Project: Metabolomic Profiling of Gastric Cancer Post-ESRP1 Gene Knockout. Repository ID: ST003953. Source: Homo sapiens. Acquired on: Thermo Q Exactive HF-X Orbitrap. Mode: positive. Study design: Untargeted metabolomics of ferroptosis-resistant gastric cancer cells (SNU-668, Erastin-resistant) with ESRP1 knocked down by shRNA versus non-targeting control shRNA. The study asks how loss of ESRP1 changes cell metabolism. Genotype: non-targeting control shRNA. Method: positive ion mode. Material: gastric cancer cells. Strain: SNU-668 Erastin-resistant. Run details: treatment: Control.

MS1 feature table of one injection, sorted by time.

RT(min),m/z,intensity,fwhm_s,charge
0.47,185.032,8.2e6,3,-
0.47,110.071,7.8e6,7,-
0.47,76.040,5.2e6,4,-
0.47,347.995,4.5e6,3,-
0.47,156.027,4.4e6,3,-
0.47,164.029,4.0e6,3,-
0.47,363.969,3.3e6,3,-
0.47,221.018,3.3e6,3,-
0.47,367.138,3.3e6,2,-
0.47,180.003,2.9e6,3,-
0.47,245.180,2.6e6,2,-
0.47,125.000,2.3e6,3,-
0.47,128.032,2.1e6,4,-
0.47,338.050,1.7e6,3,-
0.47,400.050,1.6e6,2,-
0.47,116.034,1.5e6,2,-
0.47,287.938,1.5e6,5,-
0.47,132.065,1.5e6,2,-
0.47,350.985,1.3e6,10,-
0.47,163.071,1.2e6,2,-
0.47,445.971,1.2e6,2,-
0.47,158.021,1.1e6,3,-
0.47,290.145,1.1e6,2,-
0.47,276.000,9.8e5,6,-
0.47,172.000,9.6e5,3,-
0.47,123.594,8.6e5,3,-
0.47,297.967,8.2e5,2,-
0.47,236.992,7.2e5,3,-
0.48,220.066,1.1e7,3,-
0.48,102.055,1.0e7,3,-
0.48,236.040,1.0e7,3,-
0.48,113.071,7.9e6,2,-
0.48,189.134,6.6e6,2,-
0.48,142.047,6.6e6,3,-
0.48,192.024,6.2e6,3,-
0.48,221.186,5.3e6,2,-
0.48,341.987,4.5e6,3,-
0.48,207.998,3.6e6,3,-
0.48,186.016,3.6e6,3,-
0.48,160.080,3.4e6,2,-
0.48,252.014,2.2e6,2,-
0.48,294.854,2.0e6,3,-
0.48,349.938,1.9e6,2,-
0.48,333.964,1.7e6,2,-
0.48,229.980,1.6e6,3,-
0.48,115.087,1.5e6,3,-
0.48,354.024,1.3e6,3,-
0.48,327.956,1.3e6,2,-
0.48,311.982,1.2e6,2,-
0.48,175.057,1.1e6,8,-
0.48,284.085,9.5e5,3,-
0.48,248.087,8.5e5,2,-
0.48,190.082,8.4e5,4,-
0.48,270.069,8.2e5,2,-
0.48,483.928,7.3e5,6,-
0.49,365.105,9.6e6,4,1
0.49,381.078,6.5e6,4,-
0.49,118.061,3.8e6,2,-
0.49,137.071,3.6e6,2,-
0.49,250.093,2.5e6,3,-
0.49,233.063,2.2e6,3,-
0.49,355.999,1.8e6,2,-
0.49,298.096,1.7e6,2,-
0.49,200.076,1.5e6,2,-
0.49,340.025,1.5e6,2,-
0.49,652.050,1.3e6,2,-
0.49,176.894,1.2e6,9,-
0.49,245.954,9.2e5,2,-
0.49,260.196,5.0e6,3,-
0.49,511.095,4.8e6,2,-
0.49,332.094,3.0e6,3,-
0.49,489.113,2.6e6,2,-
0.49,533.077,2.3e6,2,-
0.49,346.040,2.1e6,2,-
0.49,144.102,1.9e6,7,-
0.49,249.036,1.9e6,3,-
0.49,354.076,1.6e6,2,-
0.49,527.069,1.4e6,2,-
0.49,215.056,9.8e5,2,-
0.49,144.048,9.8e5,2,-
0.49,549.051,9.3e5,2,-
0.49,383.996,8.2e5,2,-
0.49,329.003,8.0e5,2,-
0.49,278.033,7.2e5,2,-
0.50,154.026,6.3e6,2,-
0.50,173.042,4.1e6,3,-
0.50,260.171,3.4e6,2,-
0.50,114.066,3.3e6,2,-
0.50,265.111,3.3e6,3,-
0.50,170.033,3.2e6,2,-
0.50,154.059,2.4e6,2,-
0.50,431.235,2.3e6,2,-
0.50,177.087,2.1e6,2,-
0.50,104.071,1.6e6,8,-
0.50,205.082,1.6e6,2,-
0.50,262.103,1.2e6,3,-
0.50,136.048,1.2e6,2,-
0.50,158.129,1.2e6,2,-
0.50,235.092,1.2e6,2,-
0.50,244.165,8.8e5,2,-
